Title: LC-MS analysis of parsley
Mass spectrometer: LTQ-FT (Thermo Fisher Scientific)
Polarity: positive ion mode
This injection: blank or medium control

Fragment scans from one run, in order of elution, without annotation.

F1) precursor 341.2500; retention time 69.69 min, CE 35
mz_values: [247.2458, 305.3143, 323.1897]
intensity_values: [68, 41, 1000]

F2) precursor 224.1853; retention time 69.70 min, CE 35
mz_values: [182.8601, 200.9052, 207.1146, 208.0715]
intensity_values: [1000, 56, 573, 176]

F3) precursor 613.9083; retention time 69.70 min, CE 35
mz_values: [176.9846, 251.2167, 252.8104, 254.9785, 279.1400, 320.1329, 341.1888, 349.3722, 367.0978, 383.3281, 410.3885, 425.0009, 426.2770, 437.1558, 441.4748, 467.2084, 473.7771, 487.4155, 492.7383, 499.5273, 523.0539, 539.3201, 561.3901, 565.3611, 580.2014, 582.1720, 595.2457, 596.3015]
intensity_values: [380, 558, 340, 445, 634, 322, 792, 1000, 559, 426, 442, 328, 481, 318, 940, 415, 324, 380, 427, 468, 590, 671, 716, 402, 323, 393, 882, 423]

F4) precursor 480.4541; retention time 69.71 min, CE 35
mz_values: [170.9062, 220.1681, 233.1008, 250.2896, 281.3120, 303.1608, 313.1622, 340.1972, 352.9149, 367.2469, 379.1144, 393.3985, 417.2082, 419.3982, 421.1354, 422.1617, 427.5081, 439.1892, 444.4317, 445.2206, 448.9582, 462.3387, 463.0820, 463.7797]
intensity_values: [62, 50, 52, 63, 173, 86, 123, 77, 74, 41, 230, 171, 71, 48, 107, 91, 44, 56, 328, 48, 62, 542, 1000, 43]

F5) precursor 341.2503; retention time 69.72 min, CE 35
mz_values: [247.3017, 323.2582]
intensity_values: [43, 1000]

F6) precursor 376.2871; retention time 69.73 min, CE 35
mz_values: [123.0818, 128.9265, 157.2001, 169.0509, 171.0419, 180.8897, 193.0049, 209.1721, 229.1707, 234.1219, 247.0688, 265.1297, 283.1979, 313.1484, 316.2561, 316.9942, 319.0595, 326.6844, 327.3991, 330.1517, 331.3175, 335.1366, 338.2747, 340.1879, 341.2802, 352.3672, 358.3738, 359.1924]
intensity_values: [96, 93, 56, 70, 56, 80, 66, 59, 90, 55, 110, 72, 79, 86, 103, 193, 138, 56, 99, 131, 63, 103, 70, 79, 552, 123, 1000, 333]

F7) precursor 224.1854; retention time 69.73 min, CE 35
mz_values: [182.9649, 206.0918, 207.0505, 208.0775]
intensity_values: [1000, 60, 631, 242]

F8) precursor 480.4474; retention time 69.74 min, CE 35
mz_values: [141.1080, 149.0905, 181.2128, 193.1885, 266.7166, 269.1557, 298.2476, 307.3158, 362.3902, 365.3892, 381.4026, 392.3656, 399.0501, 410.9085, 418.0635, 420.2502, 421.1478, 422.3884, 427.3401, 429.1568, 436.1767, 437.4810, 445.0574, 449.5457, 451.8271, 462.2833, 463.2667, 465.3639]
intensity_values: [47, 51, 40, 55, 69, 50, 51, 51, 71, 65, 85, 113, 48, 94, 76, 97, 106, 104, 50, 74, 50, 60, 137, 49, 67, 566, 1000, 46]

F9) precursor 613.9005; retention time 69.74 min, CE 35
mz_values: [276.0724, 281.1334, 291.3033, 307.1323, 309.2186, 322.9379, 327.9376, 351.3547, 353.3533, 355.0991, 367.0945, 371.3741, 379.2441, 391.0278, 399.4001, 436.5146, 453.2861, 479.1714, 481.4308, 483.3436, 493.3793, 497.3133, 525.4918, 554.7716, 555.5018, 568.0966, 595.3691, 596.5384]
intensity_values: [338, 254, 308, 1000, 347, 226, 227, 369, 196, 288, 379, 580, 625, 267, 195, 246, 247, 227, 394, 214, 377, 216, 551, 244, 268, 248, 423, 621]

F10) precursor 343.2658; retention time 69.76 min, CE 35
mz_values: [325.2687]
intensity_values: [1000]

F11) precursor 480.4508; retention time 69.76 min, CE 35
mz_values: [152.1995, 168.8886, 179.2190, 199.1869, 236.1443, 293.2924, 301.0244, 319.1546, 347.0961, 382.1810, 392.4655, 394.0278, 407.3689, 408.1801, 421.3101, 422.3287, 423.3104, 424.1934, 434.2398, 435.1404, 436.4499, 440.3086, 442.2887, 443.3172, 445.1040, 462.1787, 463.1422]
intensity_values: [43, 86, 41, 52, 46, 158, 48, 44, 59, 66, 109, 50, 88, 82, 40, 73, 158, 62, 93, 47, 51, 73, 45, 127, 113, 279, 1000]

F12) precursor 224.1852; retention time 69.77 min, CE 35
mz_values: [182.9324, 206.2417, 207.1521, 208.0164]
intensity_values: [1000, 40, 730, 178]

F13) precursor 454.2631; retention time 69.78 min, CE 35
mz_values: [150.0003, 162.0372, 164.8691, 170.1703, 191.1981, 193.1665, 195.0273, 266.1711, 296.1946, 301.2585, 307.9773, 322.9859, 336.2260, 363.4453, 365.1865, 387.3036, 390.8171, 394.2973, 398.3947, 408.4721, 413.0429, 416.1700, 418.7061, 419.4443, 434.1576, 435.4375, 436.3011, 437.2353]
intensity_values: [205, 130, 157, 151, 143, 118, 175, 288, 99, 116, 111, 118, 208, 131, 170, 104, 145, 475, 99, 199, 1000, 143, 387, 248, 138, 221, 960, 521]

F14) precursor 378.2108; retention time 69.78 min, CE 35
mz_values: [135.0939, 145.0680, 163.1236, 205.2476, 232.8444, 242.9291, 287.0430, 289.0617, 306.2071, 316.2752, 318.2777, 320.1957, 333.3949, 336.0508, 350.0345, 359.3714, 360.2363, 361.1372, 369.8867]
intensity_values: [112, 74, 71, 72, 100, 102, 52, 119, 48, 90, 99, 141, 57, 95, 179, 151, 1000, 670, 123]

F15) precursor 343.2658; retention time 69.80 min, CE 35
mz_values: [325.2529]
intensity_values: [1000]

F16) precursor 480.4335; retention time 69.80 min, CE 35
mz_values: [199.0282, 218.1671, 269.0582, 275.0214, 310.2914, 321.8929, 336.0630, 350.2073, 351.2472, 352.2991, 363.2535, 370.4482, 374.1563, 380.8138, 392.2301, 405.1341, 422.3668, 426.0997, 434.2766, 435.2777, 436.3091, 440.0540, 443.7572, 445.2451, 462.3635, 463.2550, 471.7065, 472.3522]
intensity_values: [74, 52, 97, 43, 66, 40, 72, 91, 159, 46, 43, 73, 40, 63, 43, 107, 122, 196, 60, 77, 63, 46, 55, 112, 864, 1000, 82, 75]

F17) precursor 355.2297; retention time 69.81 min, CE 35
mz_values: [223.1625, 314.2987, 319.0990, 331.8586, 336.3842, 337.2554]
intensity_values: [41, 100, 59, 113, 132, 1000]

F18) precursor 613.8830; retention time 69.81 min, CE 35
mz_values: [239.1980, 279.0604, 294.9808, 311.1188, 351.3749, 359.3883, 364.0611, 365.0507, 367.7978, 413.1412, 425.2129, 427.3112, 465.4266, 466.3903, 467.3788, 481.0101, 495.5439, 496.2931, 507.5958, 525.5912, 538.2542, 539.2461, 544.6659, 553.4614, 567.4561, 578.1742, 594.9457, 596.5147]
intensity_values: [395, 812, 638, 248, 417, 317, 296, 727, 243, 344, 328, 719, 435, 225, 231, 242, 314, 309, 549, 462, 240, 1000, 327, 996, 334, 487, 687, 819]

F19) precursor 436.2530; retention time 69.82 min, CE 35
mz_values: [152.9769, 189.1349, 211.1362, 215.2645, 280.1879, 305.1190, 310.7082, 343.2033, 347.2318, 370.8177, 373.1116, 374.1873, 376.4316, 390.4208, 401.0444, 405.2070, 406.4629, 408.2188, 416.8217, 418.1338, 419.1800]
intensity_values: [66, 45, 56, 49, 55, 43, 47, 68, 43, 67, 72, 51, 154, 164, 88, 53, 78, 45, 104, 605, 1000]

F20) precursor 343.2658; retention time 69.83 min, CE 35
mz_values: [325.2202]
intensity_values: [1000]

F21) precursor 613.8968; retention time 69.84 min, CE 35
mz_values: [195.0948, 198.1415, 205.8003, 216.8853, 279.0820, 284.1982, 323.2354, 325.1842, 351.3470, 367.1511, 369.1389, 381.2288, 383.2051, 410.6824, 411.2910, 428.9907, 437.3152, 441.4726, 442.5217, 451.2801, 494.9255, 553.3846, 555.2020, 560.3593, 568.2505, 570.4214, 590.3189, 595.6706]
intensity_values: [463, 650, 350, 313, 305, 470, 488, 719, 625, 375, 448, 693, 317, 593, 365, 400, 326, 738, 521, 342, 606, 1000, 339, 351, 561, 427, 405, 657]

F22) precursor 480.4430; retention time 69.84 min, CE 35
mz_values: [139.1738, 183.0676, 187.1083, 270.9169, 307.1708, 317.7783, 335.0369, 357.2492, 364.2508, 365.3644, 367.2634, 380.0960, 413.2955, 417.4149, 418.1864, 419.3481, 423.3082, 429.0001, 431.3849, 434.1325, 437.4630, 439.3193, 444.2867, 444.9377, 452.8981, 462.2390, 463.2559, 463.9784]
intensity_values: [129, 96, 76, 190, 99, 150, 75, 109, 86, 128, 172, 99, 83, 130, 125, 102, 86, 129, 227, 94, 169, 79, 171, 117, 81, 1000, 732, 89]

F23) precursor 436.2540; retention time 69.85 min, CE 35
mz_values: [124.8513, 251.1108, 264.0248, 293.2394, 327.1393, 328.6517, 340.7122, 348.4172, 376.1489, 377.6669, 390.8763, 395.2557, 418.1774, 419.1045]
intensity_values: [41, 121, 52, 131, 80, 104, 50, 67, 86, 66, 67, 54, 354, 1000]

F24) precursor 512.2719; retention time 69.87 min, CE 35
mz_values: [183.1629, 207.2374, 209.1799, 229.1406, 264.8576, 267.0702, 281.8751, 309.9705, 324.0958, 329.1701, 339.2250, 360.7343, 381.2548, 409.0122, 421.3929, 438.3931, 450.2010, 452.3049, 454.3843, 464.8333, 466.2963, 476.5321, 477.2624, 478.5790, 481.6623, 493.9951, 495.2750, 503.2509]
intensity_values: [123, 109, 90, 112, 104, 85, 339, 150, 229, 103, 201, 213, 140, 79, 69, 160, 131, 315, 57, 194, 254, 419, 120, 175, 148, 1000, 525, 128]

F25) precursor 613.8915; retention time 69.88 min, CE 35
mz_values: [197.2016, 210.8954, 218.9234, 233.1629, 277.1457, 295.3428, 295.9686, 309.3254, 311.2262, 323.3864, 325.3679, 337.1255, 351.2725, 381.3608, 409.3040, 424.1224, 439.3508, 477.2505, 483.3939, 493.2224, 513.3599, 539.4363, 577.8255, 578.4920, 579.2775, 594.5776, 595.2763, 595.9788]
intensity_values: [219, 328, 228, 218, 265, 487, 306, 216, 276, 328, 202, 222, 390, 322, 188, 229, 197, 452, 192, 280, 416, 524, 436, 363, 195, 302, 1000, 574]

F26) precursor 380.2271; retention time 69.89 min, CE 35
mz_values: [166.0126, 166.8060, 168.9097, 181.1670, 190.8705, 193.0354, 203.7995, 214.1290, 230.9805, 236.0991, 244.2868, 266.0757, 267.1727, 276.0001, 278.3286, 282.1801, 292.3570, 298.8684, 300.0543, 317.2981, 319.2025, 322.2473, 336.1492, 338.7870, 350.2320, 352.1884, 362.2195, 362.9333]
intensity_values: [111, 84, 73, 89, 93, 104, 199, 144, 84, 67, 117, 147, 83, 68, 101, 117, 67, 89, 70, 72, 67, 167, 73, 331, 100, 251, 1000, 872]

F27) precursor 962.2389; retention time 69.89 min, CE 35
mz_values: [621.5146, 716.4368, 846.3655]
intensity_values: [962, 750, 1000]

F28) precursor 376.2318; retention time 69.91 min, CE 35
mz_values: [113.0694, 126.9534, 137.1655, 138.1250, 138.9455, 191.0847, 195.1378, 216.1560, 217.0934, 239.1375, 251.1159, 255.2867, 269.3033, 277.2116, 280.2648, 293.0739, 301.1935, 315.3494, 317.9802, 327.1753, 329.7321, 335.0102, 340.2285, 341.2646, 345.0416, 358.3156, 359.1216, 367.6839]
intensity_values: [122, 92, 158, 74, 76, 260, 165, 71, 63, 350, 245, 67, 152, 95, 79, 277, 84, 67, 83, 120, 140, 284, 238, 174, 103, 1000, 78, 273]

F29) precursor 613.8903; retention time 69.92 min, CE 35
mz_values: [182.1272, 249.2772, 286.8898, 309.2219, 311.3485, 325.9819, 355.1523, 406.7246, 409.1860, 425.1175, 427.3566, 442.3345, 467.2880, 469.3317, 473.2563, 495.5035, 497.3255, 506.4965, 525.4847, 541.4781, 553.4422, 555.3267, 577.4884, 578.2729, 581.3340, 595.3694, 596.4500, 604.5062]
intensity_values: [322, 583, 361, 517, 381, 562, 711, 753, 357, 787, 340, 388, 519, 939, 349, 508, 353, 510, 520, 371, 513, 652, 390, 547, 625, 901, 1000, 618]

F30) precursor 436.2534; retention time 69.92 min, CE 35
mz_values: [136.9874, 150.9988, 169.1107, 192.0898, 193.1629, 203.9654, 223.2144, 229.0059, 273.1296, 287.8817, 300.1167, 314.7910, 319.7313, 329.2867, 348.2289, 352.2929, 356.9746, 362.1799, 372.8961, 374.3921, 377.2162, 390.1165, 400.4605, 402.2240, 407.7760, 412.4696, 418.2613, 419.1040]
intensity_values: [58, 61, 86, 63, 71, 77, 115, 58, 65, 123, 78, 148, 74, 51, 145, 50, 100, 64, 54, 91, 60, 147, 138, 80, 50, 77, 776, 1000]

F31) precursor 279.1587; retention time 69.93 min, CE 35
mz_values: [105.0386, 108.8991, 109.9827, 111.1054, 121.0031, 133.0812, 136.9778, 139.1773, 147.0021, 148.9975, 151.1149, 167.1071, 193.0714, 195.0963, 201.1029, 204.9068, 206.9984, 208.9832, 217.2157, 221.1875, 224.9926, 233.1119, 235.0323, 237.1602, 243.1569, 253.0441, 261.2895, 263.0794]
intensity_values: [62, 53, 65, 51, 97, 63, 110, 101, 96, 255, 51, 92, 604, 70, 68, 1000, 220, 97, 74, 782, 136, 99, 798, 196, 283, 178, 526, 484]

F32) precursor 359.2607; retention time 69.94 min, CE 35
mz_values: [251.2125, 271.0677, 310.2859, 313.2213, 323.2952, 329.1611, 341.2277]
intensity_values: [40, 63, 41, 49, 48, 43, 1000]

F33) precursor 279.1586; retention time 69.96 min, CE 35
mz_values: [80.9777, 94.9527, 111.0223, 121.1248, 123.0870, 133.0533, 138.8261, 147.0117, 149.0052, 151.0324, 162.9634, 168.8695, 191.0891, 193.0240, 201.0219, 204.8229, 206.9163, 209.1267, 215.0107, 221.0595, 222.9922, 233.1531, 235.0056, 237.2204, 243.2502, 252.9969, 261.1740, 263.0879]
intensity_values: [72, 355, 64, 160, 114, 51, 52, 49, 287, 99, 96, 118, 111, 1000, 105, 719, 129, 232, 56, 749, 44, 107, 966, 137, 202, 243, 631, 357]

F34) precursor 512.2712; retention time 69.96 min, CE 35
mz_values: [254.2065, 270.0491, 277.3452, 284.7574, 293.3457, 299.1359, 325.3049, 338.9769, 354.2642, 382.4287, 385.2321, 393.3430, 400.3364, 434.2327, 436.5226, 438.3332, 440.1456, 441.3726, 448.6602, 452.3459, 457.3136, 459.2047, 460.9942, 476.7535, 482.9724, 485.2216, 494.4843, 495.4445]
intensity_values: [65, 86, 59, 61, 413, 100, 91, 187, 82, 100, 136, 148, 111, 119, 65, 325, 207, 101, 130, 244, 112, 193, 88, 300, 120, 84, 1000, 363]

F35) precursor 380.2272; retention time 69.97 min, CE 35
mz_values: [235.1880, 251.1076, 265.9536, 318.3044, 320.1913, 322.3445, 334.1606, 344.8553, 361.3489, 362.2459, 363.3476, 371.0655]
intensity_values: [42, 48, 44, 109, 62, 57, 64, 74, 70, 1000, 204, 42]

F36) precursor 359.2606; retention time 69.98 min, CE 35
mz_values: [211.1528, 251.2812, 265.3121, 269.2630, 310.0565, 313.3255, 323.1761, 341.2649]
intensity_values: [41, 92, 64, 45, 52, 87, 87, 1000]

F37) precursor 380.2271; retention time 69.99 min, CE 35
mz_values: [119.0561, 171.0195, 223.9723, 226.2798, 231.1077, 250.2486, 267.1990, 273.0078, 277.2434, 281.9232, 286.7720, 288.0247, 307.1533, 311.7686, 318.2516, 322.3424, 344.8153, 352.4153, 353.1188, 361.1417, 362.3996, 363.3812, 371.2962]
intensity_values: [84, 44, 73, 71, 65, 237, 130, 109, 59, 119, 62, 47, 50, 111, 44, 106, 56, 53, 41, 44, 1000, 577, 124]

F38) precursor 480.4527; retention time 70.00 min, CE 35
mz_values: [220.0310, 253.0897, 270.7805, 279.2644, 291.3449, 306.2654, 313.1193, 320.1219, 332.0034, 333.8653, 349.2014, 352.3518, 365.3289, 377.6669, 379.1258, 381.0266, 390.2753, 393.3009, 402.6911, 420.2548, 422.1982, 423.2378, 424.0526, 434.1125, 444.3842, 445.1305, 462.1559, 462.8922]
intensity_values: [169, 189, 144, 130, 417, 112, 112, 292, 166, 161, 155, 111, 212, 129, 118, 129, 192, 356, 145, 532, 233, 180, 122, 96, 213, 160, 951, 1000]

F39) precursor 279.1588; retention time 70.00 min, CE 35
mz_values: [97.0835, 119.1056, 121.1063, 134.9123, 149.0661, 175.0572, 189.1507, 193.0316, 201.1673, 204.9190, 206.2189, 207.0429, 208.9168, 221.1205, 233.2549, 235.0861, 237.1040, 243.1464, 253.0839, 261.2729, 262.9384]
intensity_values: [59, 80, 81, 55, 398, 42, 53, 479, 74, 1000, 75, 94, 152, 455, 143, 856, 153, 121, 133, 594, 386]

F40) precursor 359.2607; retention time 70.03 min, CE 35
mz_values: [270.3098, 313.1532, 323.2280, 341.2171]
intensity_values: [40, 87, 93, 1000]

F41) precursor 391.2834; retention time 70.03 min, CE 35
mz_values: [123.1273, 148.8934, 149.9598, 156.9989, 167.0608, 167.9462, 210.2231, 261.3192, 261.9515, 279.1196, 279.9713, 299.8492, 333.2654, 343.1353, 347.2778, 357.3414, 363.3781, 374.3375, 375.1314, 383.1555]
intensity_values: [66, 1000, 459, 45, 199, 105, 45, 95, 43, 156, 300, 73, 44, 115, 66, 86, 49, 364, 392, 48]

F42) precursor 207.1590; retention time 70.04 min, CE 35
mz_values: [89.0087, 132.9940, 145.0695, 151.0501, 189.0322]
intensity_values: [192, 456, 299, 1000, 135]

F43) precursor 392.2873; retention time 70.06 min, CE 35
mz_values: [129.0743, 130.8533, 149.0132, 150.0682, 167.2089, 167.9426, 171.0749, 183.1534, 184.8412, 212.9775, 262.3059, 279.0737, 279.9591, 304.1884, 305.3476, 329.1810, 334.3262, 335.3920, 341.2781, 343.2739, 345.9767, 350.9906, 351.9480, 356.3853, 357.0963, 374.3235, 375.3082, 383.0338]
intensity_values: [57, 48, 1000, 512, 146, 97, 120, 44, 41, 139, 42, 354, 265, 53, 54, 70, 120, 48, 58, 107, 53, 45, 44, 151, 49, 407, 460, 56]

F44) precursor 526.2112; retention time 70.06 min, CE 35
mz_values: [208.0616, 252.8979, 266.2116, 280.0667, 299.3266, 304.2221, 328.1843, 343.3474, 349.1436, 350.1406, 353.3279, 367.9415, 380.9975, 390.1962, 393.2427, 396.3922, 436.4052, 457.1690, 465.3583, 466.3105, 479.7082, 482.5811, 484.7236, 490.5144, 502.7721, 507.3436, 508.4072, 509.2043]
intensity_values: [222, 241, 248, 217, 154, 240, 377, 486, 133, 181, 481, 153, 153, 140, 351, 475, 160, 250, 169, 584, 256, 201, 266, 266, 342, 671, 1000, 223]

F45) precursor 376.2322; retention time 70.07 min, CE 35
mz_values: [110.9794, 148.8468, 161.1490, 167.2104, 169.0862, 176.1264, 177.0267, 179.8650, 215.1912, 241.2833, 255.2891, 284.2004, 301.0753, 317.2378, 319.1642, 327.2029, 330.9480, 332.2870, 335.6632, 339.7533, 341.2870, 345.0890, 348.9460, 358.2116, 359.1522]
intensity_values: [367, 60, 189, 235, 130, 117, 141, 60, 95, 71, 154, 278, 166, 71, 60, 66, 95, 147, 235, 66, 393, 303, 141, 930, 1000]

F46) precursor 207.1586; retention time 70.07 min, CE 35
mz_values: [88.9356, 133.0045, 145.0293, 148.9861, 150.9061, 189.1593]
intensity_values: [240, 563, 323, 52, 1000, 117]

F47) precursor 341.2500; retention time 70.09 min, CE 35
mz_values: [247.2836, 305.3009, 323.2722]
intensity_values: [51, 40, 1000]

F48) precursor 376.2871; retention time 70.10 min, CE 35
mz_values: [123.1047, 133.0731, 153.2007, 192.2315, 197.1760, 226.9990, 227.9385, 247.2498, 250.1814, 263.0814, 272.7030, 299.1763, 316.1551, 320.2455, 323.2650, 325.1001, 329.9775, 331.8607, 333.9815, 336.2212, 341.1248, 344.4105, 345.1306, 348.3926, 358.1429, 359.0066, 362.2894, 368.7352]
intensity_values: [174, 153, 306, 122, 179, 147, 142, 128, 167, 311, 141, 276, 182, 180, 140, 224, 470, 324, 217, 187, 628, 155, 153, 167, 1000, 794, 269, 302]

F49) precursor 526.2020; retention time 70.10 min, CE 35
mz_values: [222.0894, 239.2441, 242.2910, 251.1120, 283.1027, 286.9798, 294.0253, 309.2992, 311.2845, 322.2114, 333.2092, 345.1727, 352.1937, 391.4050, 394.1548, 396.2454, 397.3113, 408.4343, 415.1988, 452.3201, 467.1567, 480.3399, 490.8696, 496.2358, 506.5429, 507.7886, 508.4883, 509.5198]
intensity_values: [146, 157, 80, 170, 77, 173, 153, 97, 101, 159, 112, 121, 134, 86, 73, 110, 120, 124, 112, 252, 98, 241, 146, 96, 86, 260, 1000, 93]

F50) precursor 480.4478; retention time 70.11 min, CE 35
mz_values: [169.0237, 182.2214, 224.9825, 226.0108, 230.2418, 283.2959, 284.0835, 289.2186, 294.0621, 307.3423, 309.3491, 313.3295, 320.2744, 345.1339, 349.1104, 364.2863, 393.1806, 400.7540, 420.4480, 422.3834, 423.3159, 434.2613, 442.0920, 444.3119, 448.7620, 450.2957, 462.4176, 463.3978]
intensity_values: [175, 105, 80, 153, 84, 128, 107, 131, 86, 175, 262, 175, 145, 176, 194, 198, 93, 102, 238, 202, 262, 154, 101, 84, 84, 118, 1000, 397]

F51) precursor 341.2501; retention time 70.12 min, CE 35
mz_values: [247.2151, 305.2405, 323.2344]
intensity_values: [51, 44, 1000]
